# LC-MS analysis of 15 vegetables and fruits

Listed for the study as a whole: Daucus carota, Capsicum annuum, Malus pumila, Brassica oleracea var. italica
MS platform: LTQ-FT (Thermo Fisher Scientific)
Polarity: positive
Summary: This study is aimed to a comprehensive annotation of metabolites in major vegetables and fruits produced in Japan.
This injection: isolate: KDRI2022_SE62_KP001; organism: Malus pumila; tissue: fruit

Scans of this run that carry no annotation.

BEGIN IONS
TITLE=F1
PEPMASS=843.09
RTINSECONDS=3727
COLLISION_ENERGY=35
425.51 25
429.42 47
548.14 25
625.40 55
631.35 56
672.15 44
746.14 69
747.03 31
785.39 100
825.35 29
END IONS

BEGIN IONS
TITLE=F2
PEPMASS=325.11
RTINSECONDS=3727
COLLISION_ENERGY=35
212.13 4
268.13 100
269.12 22
288.84 5
307.07 5
END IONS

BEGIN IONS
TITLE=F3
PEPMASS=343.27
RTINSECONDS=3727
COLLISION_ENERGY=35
297.18 3
307.23 5
325.25 100
END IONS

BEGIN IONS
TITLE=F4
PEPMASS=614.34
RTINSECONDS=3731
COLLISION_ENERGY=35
330.48 30
397.35 31
544.87 77
549.18 34
557.62 39
568.88 51
578.63 29
586.92 50
596.46 59
598.15 100
END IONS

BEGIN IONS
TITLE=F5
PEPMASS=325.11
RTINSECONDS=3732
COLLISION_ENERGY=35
212.09 3
268.13 100
269.23 20
289.01 5
307.13 5
END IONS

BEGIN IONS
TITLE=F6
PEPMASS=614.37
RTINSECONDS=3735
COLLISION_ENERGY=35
282.67 49
442.20 46
479.14 34
493.80 68
529.85 49
536.97 74
565.79 70
572.99 100
578.62 35
596.23 51
END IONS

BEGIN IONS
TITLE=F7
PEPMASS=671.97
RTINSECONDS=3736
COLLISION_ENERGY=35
481.35 56
492.09 67
509.48 62
567.14 69
614.52 79
617.44 59
625.93 72
648.16 100
652.86 99
653.57 91
END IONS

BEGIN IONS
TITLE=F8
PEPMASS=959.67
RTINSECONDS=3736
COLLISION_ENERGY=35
784.32 20
892.69 17
905.61 100
912.01 25
914.43 74
941.35 55
942.13 26
946.35 14
END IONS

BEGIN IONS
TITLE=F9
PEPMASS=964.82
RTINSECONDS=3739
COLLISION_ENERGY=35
297.39 75
436.00 52
533.32 54
659.04 100
779.44 11
822.11 44
851.41 21
856.12 63
918.05 28
928.39 46
END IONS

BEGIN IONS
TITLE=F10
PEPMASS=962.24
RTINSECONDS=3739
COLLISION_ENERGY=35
465.08 7
598.53 40
626.03 17
683.65 17
689.23 38
865.09 30
870.19 87
920.59 60
943.63 9
944.42 100
END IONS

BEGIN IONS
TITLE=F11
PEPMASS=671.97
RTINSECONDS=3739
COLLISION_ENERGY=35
399.65 71
419.39 69
441.06 90
489.13 94
514.39 93
565.09 100
579.47 61
624.90 63
625.52 68
653.70 93
END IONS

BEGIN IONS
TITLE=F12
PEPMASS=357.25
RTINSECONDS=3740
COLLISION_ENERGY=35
137.03 3
197.23 5
209.01 6
269.13 3
271.02 4
283.01 8
315.85 4
321.27 12
325.16 3
339.27 100
END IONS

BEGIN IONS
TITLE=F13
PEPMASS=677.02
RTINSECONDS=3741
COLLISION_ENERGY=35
225.09 23
376.28 24
399.27 55
529.12 67
631.60 63
635.33 24
642.22 37
648.59 25
658.53 100
659.33 76
END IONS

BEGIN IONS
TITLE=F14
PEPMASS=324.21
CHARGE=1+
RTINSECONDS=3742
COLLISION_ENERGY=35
212.13 3
268.15 100
END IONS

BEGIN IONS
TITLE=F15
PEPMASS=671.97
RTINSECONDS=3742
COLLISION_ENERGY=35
375.12 24
448.98 100
471.40 40
481.30 25
524.39 34
598.49 49
625.73 91
653.30 91
654.10 35
659.47 32
END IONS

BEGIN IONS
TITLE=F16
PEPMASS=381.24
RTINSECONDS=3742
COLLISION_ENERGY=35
193.12 4
209.12 4
291.27 4
293.24 8
308.40 4
321.24 7
323.15 9
335.07 3
337.20 4
363.33 100
END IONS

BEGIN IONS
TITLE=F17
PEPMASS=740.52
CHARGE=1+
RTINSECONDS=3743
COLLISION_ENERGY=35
599.60 100
660.87 2
665.96 6
689.98 3
690.70 3
722.13 2
731.21 3
END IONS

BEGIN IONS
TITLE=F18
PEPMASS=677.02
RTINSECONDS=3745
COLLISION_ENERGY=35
472.64 31
497.31 38
547.39 29
587.44 27
589.25 25
623.02 30
650.23 35
655.97 39
658.21 100
659.20 33
END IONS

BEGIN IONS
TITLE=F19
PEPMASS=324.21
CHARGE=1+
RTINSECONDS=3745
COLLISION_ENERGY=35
212.06 3
268.12 100
END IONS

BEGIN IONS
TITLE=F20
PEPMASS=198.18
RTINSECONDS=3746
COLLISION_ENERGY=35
68.93 50
80.88 45
82.83 100
93.00 38
94.92 45
96.86 82
106.91 52
110.86 34
121.00 40
163.03 35
END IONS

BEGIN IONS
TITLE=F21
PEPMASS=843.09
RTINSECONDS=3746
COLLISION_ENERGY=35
410.61 48
541.53 45
587.09 36
670.02 86
682.27 29
743.98 94
796.80 42
806.47 39
823.51 36
828.80 100
END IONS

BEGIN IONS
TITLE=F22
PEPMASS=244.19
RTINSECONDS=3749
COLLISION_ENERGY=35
226.14 100
END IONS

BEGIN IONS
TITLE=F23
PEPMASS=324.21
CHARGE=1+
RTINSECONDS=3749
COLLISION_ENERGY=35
212.05 4
268.13 100
END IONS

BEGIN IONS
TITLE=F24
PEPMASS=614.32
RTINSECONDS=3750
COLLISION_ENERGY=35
350.51 46
409.05 42
445.57 44
522.38 39
550.54 53
564.70 58
566.19 39
583.74 46
595.79 50
596.47 100
END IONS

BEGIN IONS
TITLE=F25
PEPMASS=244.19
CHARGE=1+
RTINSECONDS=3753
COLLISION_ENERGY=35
226.11 100
END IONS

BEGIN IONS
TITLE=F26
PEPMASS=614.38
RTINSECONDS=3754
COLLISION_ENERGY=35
226.58 18
307.47 24
472.34 20
557.27 19
571.54 20
572.60 30
578.09 45
579.33 20
594.49 18
596.32 100
END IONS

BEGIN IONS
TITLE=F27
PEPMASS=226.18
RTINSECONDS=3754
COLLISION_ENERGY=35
180.09 5
198.13 2
208.07 100
225.98 4
END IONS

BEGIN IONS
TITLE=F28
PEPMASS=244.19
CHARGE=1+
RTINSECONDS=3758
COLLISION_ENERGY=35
226.11 100
END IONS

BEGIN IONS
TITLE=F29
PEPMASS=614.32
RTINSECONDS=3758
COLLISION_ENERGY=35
309.71 30
340.84 100
396.20 40
434.20 34
511.07 49
553.96 53
567.79 32
578.29 62
595.48 44
596.42 61
END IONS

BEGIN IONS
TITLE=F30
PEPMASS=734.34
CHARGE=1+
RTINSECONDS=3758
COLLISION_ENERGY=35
261.03 4
279.78 3
280.41 20
298.21 100
525.08 3
558.33 63
571.22 6
643.71 4
673.73 7
716.01 12
END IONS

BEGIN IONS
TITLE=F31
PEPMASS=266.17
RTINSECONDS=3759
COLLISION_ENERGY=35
123.96 14
206.21 25
220.07 25
221.48 15
225.09 62
238.05 29
248.12 100
249.09 80
251.12 21
257.10 28
END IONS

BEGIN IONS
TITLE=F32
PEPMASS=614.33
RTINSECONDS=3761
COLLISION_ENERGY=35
415.32 29
496.27 34
507.35 32
526.56 32
542.96 33
573.08 59
578.29 50
595.68 100
596.54 56
597.34 36
END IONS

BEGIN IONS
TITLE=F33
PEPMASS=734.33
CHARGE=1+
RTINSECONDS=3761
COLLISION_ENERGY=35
261.14 5
263.26 10
280.24 42
298.23 100
540.28 5
558.38 69
677.81 6
704.48 6
716.24 13
717.49 4
END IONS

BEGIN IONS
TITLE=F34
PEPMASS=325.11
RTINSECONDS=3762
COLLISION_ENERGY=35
212.12 3
268.14 100
269.14 22
288.80 7
307.15 4
END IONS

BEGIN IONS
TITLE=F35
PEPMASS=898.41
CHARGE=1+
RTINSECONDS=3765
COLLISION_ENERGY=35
261.20 2
300.28 15
560.32 13
736.33 100
862.29 3
END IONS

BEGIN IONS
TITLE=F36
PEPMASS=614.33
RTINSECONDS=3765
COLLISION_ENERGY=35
307.14 33
311.51 30
316.11 24
528.05 29
532.54 25
596.39 100
597.49 64
602.23 39
604.65 29
605.55 55
END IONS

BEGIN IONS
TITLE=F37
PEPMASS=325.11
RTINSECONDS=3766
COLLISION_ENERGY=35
212.02 4
268.14 100
269.17 18
288.84 7
307.37 3
END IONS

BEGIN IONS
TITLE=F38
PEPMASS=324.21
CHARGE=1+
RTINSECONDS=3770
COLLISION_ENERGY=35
212.06 3
268.15 100
END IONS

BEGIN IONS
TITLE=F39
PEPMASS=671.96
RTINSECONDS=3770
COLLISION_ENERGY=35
265.05 39
339.44 30
428.08 27
443.51 25
519.33 33
567.26 86
575.08 36
653.42 100
662.42 46
672.11 41
END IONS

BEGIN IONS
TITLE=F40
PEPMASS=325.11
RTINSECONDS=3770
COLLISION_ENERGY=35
212.13 3
268.16 100
269.21 21
271.00 2
288.86 7
307.26 5
END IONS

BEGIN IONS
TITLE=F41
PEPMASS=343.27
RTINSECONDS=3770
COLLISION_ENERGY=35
307.29 5
325.26 100
END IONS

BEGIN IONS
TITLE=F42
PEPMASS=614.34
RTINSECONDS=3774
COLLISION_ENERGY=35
382.09 37
403.93 24
441.93 32
456.36 28
517.92 27
542.98 29
554.07 30
578.19 47
595.88 100
597.52 43
END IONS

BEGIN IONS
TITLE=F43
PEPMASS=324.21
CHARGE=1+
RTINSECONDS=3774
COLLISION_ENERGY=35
212.11 4
268.17 100
END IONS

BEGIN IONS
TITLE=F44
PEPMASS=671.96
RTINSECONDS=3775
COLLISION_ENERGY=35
309.06 63
325.30 49
387.16 49
540.18 63
567.36 77
624.68 56
642.28 58
654.28 100
662.33 60
671.84 59
END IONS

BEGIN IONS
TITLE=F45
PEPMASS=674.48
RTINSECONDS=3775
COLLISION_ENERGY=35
368.05 32
480.11 24
501.41 34
546.01 25
558.57 25
564.82 27
584.55 26
647.36 24
651.15 47
656.18 100
END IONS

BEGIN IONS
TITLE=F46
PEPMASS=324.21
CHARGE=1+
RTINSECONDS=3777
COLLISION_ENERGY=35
212.11 3
268.13 100
END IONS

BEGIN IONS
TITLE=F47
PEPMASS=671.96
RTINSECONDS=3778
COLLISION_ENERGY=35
369.10 48
430.42 42
463.19 51
513.27 42
567.12 80
568.08 37
597.45 57
613.21 45
653.22 100
653.98 53
END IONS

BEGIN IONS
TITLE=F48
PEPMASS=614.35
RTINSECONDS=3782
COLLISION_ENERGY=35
175.11 49
220.89 44
482.54 100
509.92 48
526.29 82
561.18 48
573.41 47
575.81 65
596.27 77
605.75 44
END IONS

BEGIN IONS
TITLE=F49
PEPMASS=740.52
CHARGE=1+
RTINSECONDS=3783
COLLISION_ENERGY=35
584.85 2
599.48 100
626.17 2
721.72 9
722.55 2
END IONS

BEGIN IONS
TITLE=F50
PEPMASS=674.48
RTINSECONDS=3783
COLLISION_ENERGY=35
439.33 57
584.46 83
596.16 59
626.16 71
636.06 61
654.86 78
656.24 89
657.16 72
660.95 96
665.86 100
END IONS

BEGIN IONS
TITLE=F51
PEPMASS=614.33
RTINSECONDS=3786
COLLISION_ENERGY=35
227.15 35
349.41 42
428.02 33
437.04 59
515.43 39
524.09 32
540.40 35
551.00 52
552.53 46
595.94 100
END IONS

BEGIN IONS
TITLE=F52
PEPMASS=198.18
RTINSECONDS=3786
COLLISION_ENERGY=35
68.82 37
80.89 36
82.79 79
92.91 25
94.94 31
96.95 100
99.93 27
106.89 46
120.93 39
128.03 27
END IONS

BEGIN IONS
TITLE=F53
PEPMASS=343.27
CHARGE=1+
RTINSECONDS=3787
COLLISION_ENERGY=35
255.13 2
307.22 3
325.21 100
END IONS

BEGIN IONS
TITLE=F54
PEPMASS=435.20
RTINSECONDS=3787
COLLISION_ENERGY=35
273.08 100
361.03 3
399.17 2
416.47 6
417.40 5
END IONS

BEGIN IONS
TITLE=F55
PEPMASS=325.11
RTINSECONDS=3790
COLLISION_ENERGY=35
212.08 3
268.14 100
269.15 24
289.04 6
307.21 4
END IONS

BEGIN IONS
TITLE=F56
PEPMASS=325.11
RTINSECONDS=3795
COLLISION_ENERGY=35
212.05 4
268.14 100
269.16 18
288.97 5
307.19 4
END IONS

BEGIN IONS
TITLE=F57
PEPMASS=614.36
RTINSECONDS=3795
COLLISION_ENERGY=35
281.06 26
307.35 26
500.85 29
510.16 28
517.96 25
583.99 80
593.33 37
596.16 90
596.92 44
599.99 100
END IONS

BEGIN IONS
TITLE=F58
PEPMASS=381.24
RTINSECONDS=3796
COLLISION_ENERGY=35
220.99 4
291.16 6
293.30 6
307.20 4
321.26 7
323.30 7
335.11 6
345.17 4
363.22 100
364.21 5
END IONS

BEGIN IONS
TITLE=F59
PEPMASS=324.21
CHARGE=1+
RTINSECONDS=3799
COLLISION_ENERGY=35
212.02 3
268.13 100
END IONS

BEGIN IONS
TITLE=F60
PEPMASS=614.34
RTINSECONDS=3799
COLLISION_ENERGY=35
365.24 32
371.42 29
456.67 27
471.86 40
521.31 26
553.18 28
559.70 30
568.38 35
591.89 29
596.08 100
END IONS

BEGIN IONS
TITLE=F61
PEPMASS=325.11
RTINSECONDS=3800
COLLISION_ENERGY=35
212.13 3
268.15 100
269.18 20
288.86 5
307.29 4
END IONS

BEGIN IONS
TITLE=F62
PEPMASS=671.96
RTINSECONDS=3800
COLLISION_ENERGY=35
253.08 32
305.09 38
386.15 25
567.24 53
581.89 38
597.44 27
608.65 33
613.38 50
625.38 28
653.24 100
END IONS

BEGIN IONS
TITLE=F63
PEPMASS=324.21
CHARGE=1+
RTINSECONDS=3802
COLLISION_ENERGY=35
212.10 3
268.14 100
END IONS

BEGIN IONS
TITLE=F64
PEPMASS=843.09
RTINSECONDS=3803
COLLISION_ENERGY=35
264.88 84
386.25 78
540.56 38
565.07 94
729.30 35
753.79 95
756.83 51
785.08 100
806.67 87
824.53 70
END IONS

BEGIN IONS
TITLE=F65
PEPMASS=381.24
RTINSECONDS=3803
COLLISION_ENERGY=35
209.10 3
290.63 6
291.31 4
307.18 3
308.41 4
321.22 6
323.06 6
335.21 3
363.25 100
364.29 6
END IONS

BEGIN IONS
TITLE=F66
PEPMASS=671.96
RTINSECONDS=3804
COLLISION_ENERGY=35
473.39 14
522.33 18
567.18 27
590.43 16
593.40 15
594.48 14
611.37 19
612.30 50
653.40 100
654.36 39
END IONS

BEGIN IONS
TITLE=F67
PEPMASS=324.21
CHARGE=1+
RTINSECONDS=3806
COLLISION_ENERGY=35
212.13 3
268.14 100
END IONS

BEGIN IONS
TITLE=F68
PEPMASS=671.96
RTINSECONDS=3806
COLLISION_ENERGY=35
425.41 100
489.22 65
513.32 47
567.22 90
586.28 49
591.43 60
612.55 50
635.14 49
653.22 40
654.24 45
END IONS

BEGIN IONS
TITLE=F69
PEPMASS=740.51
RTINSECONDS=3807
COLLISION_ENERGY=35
533.01 2
599.45 100
600.12 3
END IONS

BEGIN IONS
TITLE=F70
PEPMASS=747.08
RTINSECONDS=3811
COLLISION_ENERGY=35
240.31 35
482.62 42
518.33 31
593.07 100
625.42 33
657.14 39
679.50 38
687.46 36
692.30 28
728.92 67
END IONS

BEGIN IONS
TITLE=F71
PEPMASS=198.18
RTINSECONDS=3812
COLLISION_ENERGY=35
68.82 47
80.90 53
82.97 100
92.92 33
94.85 35
96.96 66
99.89 26
107.01 55
114.06 29
121.00 62
END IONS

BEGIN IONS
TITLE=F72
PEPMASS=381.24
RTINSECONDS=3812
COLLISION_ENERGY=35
209.06 5
237.13 4
267.17 6
291.09 5
293.32 4
307.22 5
321.29 10
323.22 10
335.01 4
363.28 100
END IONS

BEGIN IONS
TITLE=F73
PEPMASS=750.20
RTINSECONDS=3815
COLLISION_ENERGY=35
546.64 19
633.48 42
635.51 43
682.59 32
683.45 20
703.27 65
709.36 28
722.37 30
731.70 100
739.34 40
END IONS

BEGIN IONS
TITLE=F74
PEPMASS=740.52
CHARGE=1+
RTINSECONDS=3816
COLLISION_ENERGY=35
593.93 2
599.50 100
694.05 2
710.05 2
722.47 4
723.48 3
END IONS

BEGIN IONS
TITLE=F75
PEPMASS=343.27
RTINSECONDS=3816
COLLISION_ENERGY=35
255.13 2
307.26 3
325.23 100
END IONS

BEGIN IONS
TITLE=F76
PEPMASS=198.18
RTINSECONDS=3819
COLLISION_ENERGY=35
68.92 52
80.93 36
82.86 100
92.94 34
94.83 51
96.90 93
106.88 55
111.00 39
113.94 33
120.99 51
END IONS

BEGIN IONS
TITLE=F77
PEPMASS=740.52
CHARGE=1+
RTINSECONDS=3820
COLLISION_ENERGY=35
599.00 10
599.63 100
722.10 4
END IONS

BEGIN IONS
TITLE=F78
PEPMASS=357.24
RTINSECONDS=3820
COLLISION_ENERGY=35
197.08 3
209.11 8
225.17 4
251.16 3
267.09 3
283.17 5
316.01 4
321.30 6
325.06 2
339.21 100
END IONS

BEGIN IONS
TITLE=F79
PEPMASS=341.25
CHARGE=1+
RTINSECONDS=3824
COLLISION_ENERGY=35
269.13 3
307.21 5
325.23 100
END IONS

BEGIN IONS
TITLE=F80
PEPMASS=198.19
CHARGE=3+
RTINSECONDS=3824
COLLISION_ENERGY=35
68.90 73
80.91 55
82.87 100
92.84 39
94.86 57
96.94 89
106.85 52
110.96 41
113.95 47
121.01 62
END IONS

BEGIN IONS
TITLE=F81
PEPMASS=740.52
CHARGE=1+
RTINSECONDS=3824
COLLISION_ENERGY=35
599.48 100
615.67 2
678.29 2
682.21 2
704.21 3
722.13 3
END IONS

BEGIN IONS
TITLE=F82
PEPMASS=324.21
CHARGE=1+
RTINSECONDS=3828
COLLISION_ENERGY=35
212.11 3
268.13 100
END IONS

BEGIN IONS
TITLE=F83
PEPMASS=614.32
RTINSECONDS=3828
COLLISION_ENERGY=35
368.17 40
533.69 41
567.72 35
570.34 44
572.68 74
588.29 33
593.01 36
595.58 100
596.37 45
599.24 39
END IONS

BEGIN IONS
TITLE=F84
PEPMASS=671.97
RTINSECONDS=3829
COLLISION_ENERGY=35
265.64 59
536.98 34
567.15 37
572.74 31
583.43 30
584.51 39
609.20 31
613.16 53
653.69 100
654.52 67
END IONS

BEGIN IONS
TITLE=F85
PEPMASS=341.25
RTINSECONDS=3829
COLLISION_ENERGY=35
121.05 2
123.02 3
135.07 4
161.02 3
209.14 4
247.28 5
299.46 3
305.14 3
323.23 100
341.22 3
END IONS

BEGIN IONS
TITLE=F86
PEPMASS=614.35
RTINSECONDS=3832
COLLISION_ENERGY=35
268.06 48
306.37 30
514.46 63
554.58 55
579.67 86
584.90 31
591.59 30
594.99 49
596.19 100
597.35 35
END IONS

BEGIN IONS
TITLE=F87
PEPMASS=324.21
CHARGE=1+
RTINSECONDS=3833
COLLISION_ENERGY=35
212.07 4
268.16 100
END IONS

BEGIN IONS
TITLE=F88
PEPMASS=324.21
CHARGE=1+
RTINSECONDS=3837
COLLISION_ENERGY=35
212.07 3
268.13 100
END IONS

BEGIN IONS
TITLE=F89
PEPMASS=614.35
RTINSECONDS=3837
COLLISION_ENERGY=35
307.11 87
439.52 36
534.40 100
546.95 53
554.61 42
556.49 41
578.38 89
581.74 79
596.23 96
605.16 64
END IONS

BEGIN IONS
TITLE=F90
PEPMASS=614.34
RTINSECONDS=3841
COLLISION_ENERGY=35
349.71 31
357.77 54
547.29 67
568.41 45
593.40 32
595.98 100
597.02 42
597.62 42
602.16 39
610.60 34
END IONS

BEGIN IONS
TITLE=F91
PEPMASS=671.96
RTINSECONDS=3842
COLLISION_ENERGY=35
317.35 25
424.22 43
483.31 21
567.43 34
611.56 21
623.62 38
635.63 27
644.82 29
653.32 100
654.47 26
END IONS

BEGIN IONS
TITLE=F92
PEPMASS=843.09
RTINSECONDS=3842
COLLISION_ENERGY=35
381.10 62
426.51 38
513.09 37
550.47 42
583.28 75
595.31 74
655.57 88
727.38 100
739.80 88
824.39 97
END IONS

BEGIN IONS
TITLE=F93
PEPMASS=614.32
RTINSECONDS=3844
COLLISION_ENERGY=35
265.48 28
307.54 41
350.96 38
534.51 34
562.86 35
567.91 44
568.84 34
569.45 36
595.83 100
597.46 52
END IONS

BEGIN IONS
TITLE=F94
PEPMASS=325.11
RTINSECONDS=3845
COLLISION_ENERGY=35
212.11 4
268.13 100
269.26 21
288.85 4
307.20 5
END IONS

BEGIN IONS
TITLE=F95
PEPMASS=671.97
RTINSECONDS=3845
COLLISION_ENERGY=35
308.56 27
373.21 30
497.29 25
527.32 31
567.14 57
573.75 44
582.00 32
625.59 35
653.31 100
654.21 65
END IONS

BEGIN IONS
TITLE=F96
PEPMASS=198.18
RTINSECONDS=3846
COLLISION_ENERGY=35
68.92 40
80.89 46
82.89 100
92.99 47
94.85 53
96.96 86
106.88 53
110.90 32
114.02 36
121.01 44
END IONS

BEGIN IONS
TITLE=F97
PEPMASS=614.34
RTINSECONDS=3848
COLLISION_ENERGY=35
435.19 78
477.28 32
509.68 48
525.41 41
571.76 41
579.01 31
585.06 100
595.99 95
596.64 32
597.30 40
END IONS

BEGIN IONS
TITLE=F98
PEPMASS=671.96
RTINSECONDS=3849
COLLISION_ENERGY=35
435.19 54
439.49 49
455.12 79
549.76 54
551.41 58
567.14 74
625.78 47
631.67 43
653.36 100
654.11 56
END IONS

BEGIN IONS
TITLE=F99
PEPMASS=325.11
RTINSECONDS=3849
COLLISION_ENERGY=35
212.06 3
267.25 2
268.18 100
269.29 20
271.03 2
289.07 3
307.15 5
END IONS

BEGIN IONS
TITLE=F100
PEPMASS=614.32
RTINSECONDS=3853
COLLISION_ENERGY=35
295.11 55
382.23 47
434.15 78
515.91 46
526.60 50
540.18 61
568.60 46
569.44 49
573.24 100
596.39 95
END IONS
